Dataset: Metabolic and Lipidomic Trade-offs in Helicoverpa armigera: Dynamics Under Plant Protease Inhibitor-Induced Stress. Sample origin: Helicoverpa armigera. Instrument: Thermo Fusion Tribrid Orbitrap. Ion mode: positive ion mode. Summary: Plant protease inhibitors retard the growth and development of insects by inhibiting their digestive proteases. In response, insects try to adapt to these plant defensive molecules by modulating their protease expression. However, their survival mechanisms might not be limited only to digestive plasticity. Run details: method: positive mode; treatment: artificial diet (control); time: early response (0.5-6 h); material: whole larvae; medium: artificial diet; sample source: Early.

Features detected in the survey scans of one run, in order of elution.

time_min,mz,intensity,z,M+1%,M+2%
14.05,953.697,1.3e5,-,-,-
14.05,229.452,1.0e5,-,-,-
14.05,222.948,1.0e5,-,-,-
14.05,755.676,9.1e4,-,-,-
14.05,423.275,8.9e4,-,-,-
14.05,823.638,8.8e4,-,-,-
14.05,846.735,8.2e4,-,-,-
14.05,1001.852,6.9e4,-,-,-
14.09,726.661,2.0e5,-,-,-
14.09,916.727,2.0e5,-,-,-
14.09,890.716,1.9e5,1,68,-
14.09,969.824,1.8e5,-,-,-
14.09,727.665,1.5e5,-,-,-
14.09,970.845,9.4e4,-,-,-
14.09,873.775,6.2e4,-,-,-
14.11,752.677,8.9e5,1,39,-
14.11,852.768,3.3e5,1,68,-
14.11,555.856,9.8e4,-,-,-
14.11,889.671,9.7e4,-,-,-
14.11,223.690,9.3e4,-,-,-
14.11,757.633,9.1e4,-,-,-
14.11,957.669,8.7e4,-,-,-
14.11,223.938,8.3e4,-,-,-
14.14,847.680,8.5e5,1,52,-
14.14,845.733,4.9e5,-,-,-
14.14,947.768,3.0e5,1,61,-
14.14,967.699,2.8e5,1,82,-
14.14,467.302,1.3e5,-,-,-
14.14,577.367,1.2e5,2,53,-
14.14,223.687,1.1e5,-,-,-
14.14,980.713,9.7e4,-,-,-
14.14,724.718,7.0e4,-,-,-
14.14,692.693,6.6e4,-,-,-
14.17,672.597,7.6e5,1,45,-
14.17,910.752,3.8e5,1,59,-
14.17,915.685,3.6e5,1,47,-
14.17,946.843,2.4e5,-,-,-
14.17,801.687,1.8e5,-,-,-
14.17,680.693,1.4e5,-,-,-
14.17,959.846,1.2e5,-,-,-
14.17,677.553,1.1e5,-,-,-
14.17,584.474,5.5e4,-,-,-
14.20,835.680,6.7e5,1,76,-
14.20,909.751,3.8e5,-,-,-
14.20,616.567,2.3e5,1,40,-
14.20,809.666,2.2e5,-,-,-
14.20,990.871,8.5e4,-,-,-
14.20,566.889,5.4e4,-,-,-
14.23,930.813,9.1e5,1,63,-
14.23,887.711,5.9e5,1,79,-
14.23,1054.298,3.5e5,1,96,88
14.23,830.666,2.1e5,-,-,-
14.23,666.640,1.8e5,-,-,-
14.23,698.667,7.6e4,-,-,-
14.27,913.727,2.9e5,-,-,-
14.27,949.787,2.6e5,-,-,-
14.32,464.143,4.3e5,-,-,-
14.32,875.771,3.3e5,-,-,-
14.32,211.184,3.2e5,-,-,-
14.35,224.445,8.7e5,-,-,-
14.35,202.078,8.2e5,-,-,-
14.35,1035.855,6.0e5,-,-,-
14.35,881.800,5.9e5,-,-,-
14.35,547.472,4.5e5,-,-,-
14.35,780.554,4.1e5,-,-,-
14.35,947.832,3.6e5,-,-,-
14.38,888.861,8.3e5,-,-,-
14.38,959.790,6.6e5,-,-,-
14.38,1000.819,4.9e5,-,-,-
14.38,1034.851,4.8e5,-,-,-
14.38,937.801,4.3e5,-,-,-
14.38,217.688,3.0e5,-,-,-
14.38,319.284,2.9e5,-,-,-
14.38,482.406,1.8e5,-,-,-
14.41,958.787,5.7e5,-,-,-
14.44,917.701,7.6e5,1,73,-
14.44,896.883,6.3e5,1,68,-
14.44,754.693,5.3e5,-,-,-
14.44,217.690,2.3e5,-,-,-
14.47,922.786,8.5e5,-,-,-
14.47,1129.318,5.3e5,-,-,-
14.47,880.795,4.2e5,-,-,-
14.47,214.688,1.9e5,-,-,-
14.56,694.672,4.7e5,-,-,-
14.58,934.786,5.4e5,-,-,-
14.58,203.086,5.3e5,-,-,-
14.58,305.269,3.5e5,-,-,-
14.61,218.445,7.1e5,-,-,-
14.61,224.949,6.9e5,-,-,-
14.61,907.846,6.1e5,-,-,-
14.64,865.176,9.8e5,-,-,-
14.64,906.831,9.7e5,-,-,-
14.64,880.468,9.2e5,-,-,-
14.64,881.484,6.6e5,-,-,-
14.64,891.839,6.4e5,-,-,-
14.64,866.165,6.3e5,-,-,-
14.64,873.852,5.6e5,-,-,-
14.64,221.408,3.3e5,-,-,-
14.67,960.804,4.6e5,-,-,-
14.67,938.817,4.2e5,1,75,-
14.70,855.745,6.6e5,-,-,-
14.70,1010.852,4.9e5,-,-,-
14.73,783.727,4.1e5,-,-,-
14.73,1036.867,3.6e5,-,-,-
14.81,923.846,4.6e5,-,-,-
14.84,936.803,4.1e5,-,-,-
14.87,218.946,9.8e5,-,-,-
14.87,225.199,9.8e5,-,-,-
14.87,722.703,8.7e5,-,-,-
14.87,905.815,8.5e5,-,-,-
14.87,225.450,6.4e5,-,-,-
14.87,212.192,2.6e5,-,-,-
14.90,218.949,6.2e5,-,-,-
14.90,962.820,4.9e5,-,-,-
14.90,225.453,4.3e5,-,-,-
14.93,874.866,8.7e5,-,-,-
14.93,901.737,7.7e5,-,-,-
14.93,225.202,6.3e5,-,-,-
14.95,602.523,9.9e5,-,-,-
14.95,948.861,8.7e5,1,78,-
14.98,940.833,4.5e5,-,-,-
15.01,974.877,8.5e5,1,66,-
15.01,900.870,7.9e5,-,-,-
15.01,1000.892,7.3e5,1,57,-
15.04,893.758,6.2e5,-,-,-
15.09,902.749,5.5e5,-,-,-
15.12,219.199,9.7e5,-,-,-
15.12,219.450,5.9e5,-,-,-
15.12,938.819,3.3e5,-,-,-
15.12,212.696,2.0e5,-,-,-
15.15,856.747,9.1e5,1,32,-
15.15,876.867,8.8e5,1,56,-
15.15,903.873,7.8e5,-,-,-
15.15,876.722,6.5e5,-,-,-
15.15,225.703,6.1e5,-,-,-
15.15,219.202,5.6e5,-,-,-
15.15,225.953,3.9e5,-,-,-
15.15,225.706,3.6e5,-,-,-
15.15,907.831,3.5e5,-,-,-
15.15,219.453,3.4e5,-,-,-
15.15,941.835,3.3e5,-,-,-
15.15,850.835,3.2e5,-,-,-
15.15,1014.882,3.1e5,-,-,-
15.15,225.957,2.4e5,-,-,-
15.15,980.850,2.1e5,-,-,-
15.15,526.431,1.4e5,-,-,-
15.18,884.549,3.1e5,-,-,-
15.18,869.156,2.7e5,-,-,-
15.21,885.564,2.0e5,-,-,-
15.24,975.760,2.4e5,-,-,-
15.27,939.822,2.9e5,-,-,-
15.27,1058.968,2.9e5,-,-,-
15.27,482.405,2.6e5,-,-,-
15.27,1040.898,1.7e5,-,-,-
15.29,976.890,6.0e5,1,64,-
15.29,933.789,4.6e5,1,61,-
15.29,949.744,3.4e5,1,68,-
15.29,869.758,2.9e5,-,-,-
15.29,884.806,2.4e5,-,-,-
15.29,922.793,1.5e5,-,-,-
15.32,895.774,5.3e5,-,-,-
15.32,844.681,3.0e5,1,62,-
15.32,870.759,2.7e5,-,-,-
15.32,976.763,2.6e5,-,-,-
15.38,968.863,3.7e5,1,88,-
15.38,887.826,2.8e5,-,-,-
15.38,605.551,2.7e5,1,55,-
15.38,990.906,2.1e5,-,-,-
15.38,1014.881,1.8e5,-,-,-
15.38,312.165,1.4e5,-,-,-
15.38,886.590,1.4e5,-,-,-
15.41,226.206,3.0e5,-,-,-
15.41,219.702,2.7e5,-,-,-
15.41,909.848,2.0e5,-,-,-
15.41,219.706,2.0e5,-,-,-
15.41,226.210,1.9e5,-,-,-
15.41,226.457,1.8e5,-,-,-
15.41,871.143,1.6e5,-,-,-
15.41,579.535,1.6e5,-,-,-
15.41,1016.894,1.5e5,-,-,-
15.41,952.763,1.5e5,-,-,-
15.41,896.816,1.3e5,-,-,-
15.41,570.457,1.2e5,-,-,-
15.44,878.776,8.5e5,-,-,-
15.44,904.764,3.6e5,-,-,-
15.44,926.768,1.4e5,-,-,-
15.44,1016.924,1.3e5,-,-,-
15.44,219.953,1.3e5,-,-,-
15.44,490.426,1.3e5,-,-,-
15.44,232.962,8.9e4,-,-,-
15.47,966.848,1.4e5,-,-,-
15.47,219.957,9.9e4,-,-,-
15.50,886.823,6.6e5,-,-,-
15.50,1004.920,5.6e5,1,60,-
15.50,977.776,3.5e5,1,62,-
15.50,1179.028,2.7e5,1,76,-
15.50,857.758,2.5e5,1,75,-
15.50,978.908,2.2e5,1,89,-
15.50,951.757,2.0e5,-,-,-
15.50,1153.010,1.7e5,-,-,-
15.50,1126.994,7.3e4,-,-,-
15.50,385.351,6.4e4,-,-,-
15.53,1087.001,2.0e5,1,86,-
15.53,925.763,1.6e5,-,-,-
15.53,584.473,1.0e5,-,-,-
15.53,540.447,8.5e4,-,-,-
15.53,491.429,4.4e4,-,-,-
15.56,867.821,6.2e5,1,37,-
15.56,961.821,5.3e5,1,89,-
15.56,912.836,2.5e5,1,63,-
15.56,899.749,1.2e5,-,-,-
15.56,941.731,1.1e5,-,-,-
15.56,820.739,9.0e4,-,-,-
15.56,898.737,7.8e4,-,-,-
15.56,843.668,7.7e4,-,-,-
15.56,424.363,6.2e4,-,-,-
15.59,923.804,6.0e5,1,74,-
15.59,897.791,3.9e5,-,-,-
15.59,950.824,1.8e5,-,-,-
15.59,949.820,1.8e5,-,-,-
15.59,856.813,1.3e5,-,-,-
15.59,844.739,1.1e5,1,72,-
15.59,830.797,1.0e5,-,-,-
15.59,1030.938,9.6e4,1,68,-
15.59,700.628,9.0e4,1,62,-
15.62,888.838,7.1e5,1,60,-
15.62,975.835,2.9e5,-,-,-
15.62,997.894,1.3e5,1,68,-
15.62,468.304,3.7e4,-,-,-
15.65,1101.015,6.6e4,-,-,-
15.68,914.853,3.9e5,1,63,-
15.68,862.823,2.9e5,1,63,-
15.68,1181.042,2.1e5,1,90,59
15.68,979.787,1.2e5,-,-,-
15.68,836.807,1.0e5,-,-,-
15.68,1159.982,8.1e4,-,-,-
15.68,226.709,7.6e4,-,-,-
15.68,1102.994,6.8e4,-,-,-
15.68,1019.941,6.4e4,-,-,-
15.68,817.651,6.2e4,1,69,-
15.68,226.714,6.0e4,-,-,-
15.68,226.961,5.3e4,-,-,-
15.68,1187.001,5.0e4,-,-,-
15.68,1047.778,4.6e4,-,-,-
15.68,371.315,4.6e4,-,-,-
15.71,882.841,7.9e5,1,26,-
15.71,1155.025,2.4e5,1,107,-
15.71,384.347,2.0e5,-,-,-
15.71,1129.010,1.7e5,1,60,-
15.71,976.839,1.6e5,-,-,-
15.71,1005.806,1.3e5,1,81,-
15.71,959.941,1.2e5,-,-,-
15.71,996.896,1.2e5,-,-,-
15.71,233.214,1.1e5,-,-,-
15.71,1070.944,7.5e4,-,-,-
15.71,233.218,7.5e4,-,-,-
15.71,1031.823,7.3e4,-,-,-
15.71,233.465,7.3e4,-,-,-
15.71,556.442,7.2e4,-,-,-
15.71,614.484,6.9e4,-,-,-
15.71,969.763,6.4e4,-,-,-
15.71,1044.927,6.1e4,-,-,-
15.71,239.718,5.8e4,-,-,-
15.71,682.487,5.7e4,-,-,-
15.71,340.357,5.6e4,-,-,-
15.71,512.331,5.5e4,-,-,-
15.71,821.743,5.0e4,-,-,-
15.71,800.653,4.1e4,-,-,-
15.74,932.793,1.5e5,-,-,-
15.74,1013.916,1.4e5,-,-,-
15.74,1006.935,1.0e5,-,-,-
15.74,959.825,1.0e5,-,-,-
15.74,1089.016,9.8e4,1,94,-
15.74,744.554,6.2e4,-,-,-
15.74,1096.962,5.5e4,-,-,-
15.74,1058.843,4.9e4,-,-,-
15.74,1057.838,4.3e4,-,-,-
15.74,1115.031,3.7e4,-,-,-
15.77,311.185,9.8e4,-,-,-
15.77,984.836,6.9e4,-,-,-
15.77,735.760,6.2e4,-,-,-
15.80,953.795,2.0e5,1,68,-
15.80,438.379,1.1e5,-,-,-
15.80,979.812,9.8e4,1,91,-
15.80,1015.867,9.4e4,1,73,-
15.80,919.810,7.6e4,1,51,-
15.80,1032.953,7.0e4,-,-,-
15.80,850.823,6.2e4,1,75,-
15.80,341.305,5.4e4,-,-,-
15.80,740.465,4.3e4,-,-,-
15.83,927.779,1.5e5,1,65,-
15.83,394.353,5.7e4,-,-,-
15.83,1058.969,5.7e4,-,-,-
15.83,1188.012,3.8e4,-,-,-
15.86,925.821,6.7e5,1,60,18
15.86,895.853,4.3e5,1,40,-
15.86,858.828,1.2e5,1,65,-
15.86,976.909,1.1e5,-,-,-
15.86,832.812,1.1e5,1,65,-
15.86,1131.026,1.0e5,1,76,-
15.86,665.461,7.1e4,-,-,-
15.86,1103.031,4.2e4,-,-,-
15.89,951.836,9.7e5,1,70,25
15.89,897.774,3.1e5,-,-,-
15.89,1003.867,1.7e5,1,64,-
15.89,1157.041,1.3e5,1,89,47
15.89,967.811,1.1e5,1,65,-
15.89,847.758,9.9e4,-,-,-
15.89,993.826,5.1e4,-,-,-
15.89,1161.998,5.0e4,1,100,-
15.89,890.781,4.3e4,-,-,-
15.89,823.759,3.9e4,-,-,-
15.92,916.869,3.2e5,1,63,-
15.92,1184.061,1.1e5,1,53,-
15.92,858.696,5.0e4,1,76,-
15.95,890.854,2.9e5,1,55,-
15.95,339.345,1.2e5,-,-,-
15.95,864.839,8.0e4,-,-,-
15.95,865.842,7.4e4,-,-,-
15.95,1025.926,5.6e4,-,-,-
15.95,656.583,3.7e4,-,-,-
15.95,652.412,3.7e4,-,-,-
15.98,955.811,1.8e5,1,68,30
15.98,408.368,4.7e4,-,-,-
15.98,1101.826,4.5e4,-,-,-
16.01,910.872,4.7e5,1,26,-
16.01,934.936,1.4e5,1,61,-
16.01,1039.944,1.2e5,1,60,-
16.01,1033.837,9.4e4,1,66,-
16.01,1059.855,9.1e4,1,72,-
16.01,1098.974,7.2e4,1,80,-
16.01,240.222,7.1e4,-,-,-
16.01,240.473,5.1e4,-,-,-
16.01,240.226,4.8e4,-,-,-
16.01,1023.809,4.7e4,1,83,-
16.01,1024.927,4.4e4,-,-,-
16.01,419.316,4.3e4,-,-,-
16.01,1125.993,4.0e4,-,-,-
16.01,246.726,3.9e4,-,-,-
16.01,233.722,3.8e4,-,-,-
16.04,1017.882,3.3e5,1,65,-
16.04,981.826,2.5e5,1,68,-
16.04,1007.844,1.7e5,1,71,-
16.04,1038.944,1.1e5,-,-,-
16.04,1016.937,6.2e4,-,-,-
16.04,636.556,4.4e4,-,-,-
16.04,887.792,4.0e4,-,-,-
16.14,860.843,8.4e4,1,79,-
16.14,902.729,4.3e4,-,-,-
16.17,979.867,8.5e5,1,69,-
16.17,953.852,8.5e5,1,68,26
16.17,923.884,5.6e5,1,29,7
16.17,978.925,5.7e4,-,-,-
16.20,1005.883,3.3e5,1,62,-
16.20,1026.943,2.9e5,1,75,-
16.20,927.837,1.4e5,-,-,-
16.20,428.385,1.4e5,1,30,-
16.20,969.826,9.0e4,1,77,-
16.20,995.843,6.7e4,1,60,-
16.20,548.504,5.5e4,-,-,-
16.20,1127.063,4.9e4,1,83,-
16.20,1186.076,4.5e4,-,-,-
16.20,742.539,4.0e4,-,-,-
16.20,854.729,3.9e4,-,-,-
16.23,338.342,4.8e5,-,-,-
16.23,918.885,9.5e4,1,70,-
16.23,447.347,4.6e4,-,-,-
16.23,1031.898,3.9e4,1,74,-
16.26,892.870,6.0e4,-,-,-
16.26,884.711,4.5e4,-,-,-
16.29,903.741,1.4e5,-,-,-
16.29,963.973,6.5e4,-,-,-
16.29,853.726,5.7e4,-,-,-
16.29,925.798,5.3e4,1,52,-
16.32,937.899,9.7e5,1,34,7
16.32,1019.898,5.1e5,1,76,-
16.32,983.841,2.7e5,1,70,24
16.32,1009.857,2.2e5,1,56,-
16.32,942.855,1.7e5,-,-,-
16.32,962.853,1.1e5,1,49,-
16.32,1018.953,4.7e4,-,-,-
16.35,1067.975,5.8e4,-,-,-
16.35,392.288,4.1e4,-,-,-
16.35,1066.976,4.1e4,-,-,-
16.38,1040.959,6.4e5,1,75,-
16.38,1045.914,1.4e5,1,90,-
16.38,412.853,9.4e4,-,-,-
16.38,927.813,3.9e4,-,-,-
16.45,680.481,3.7e5,1,50,-
16.45,901.726,6.7e4,-,-,-
16.48,981.883,4.9e5,1,68,24
16.48,1007.898,3.1e5,1,63,-
16.48,1028.959,2.8e5,1,80,-
16.48,1054.975,1.8e5,1,71,-
16.48,877.726,1.4e5,-,-,-
16.48,952.919,8.4e4,-,-,-
16.48,342.869,4.7e4,-,-,-
16.48,402.824,4.4e4,-,-,-
16.48,998.860,4.0e4,-,-,-
16.48,997.858,3.8e4,-,-,-
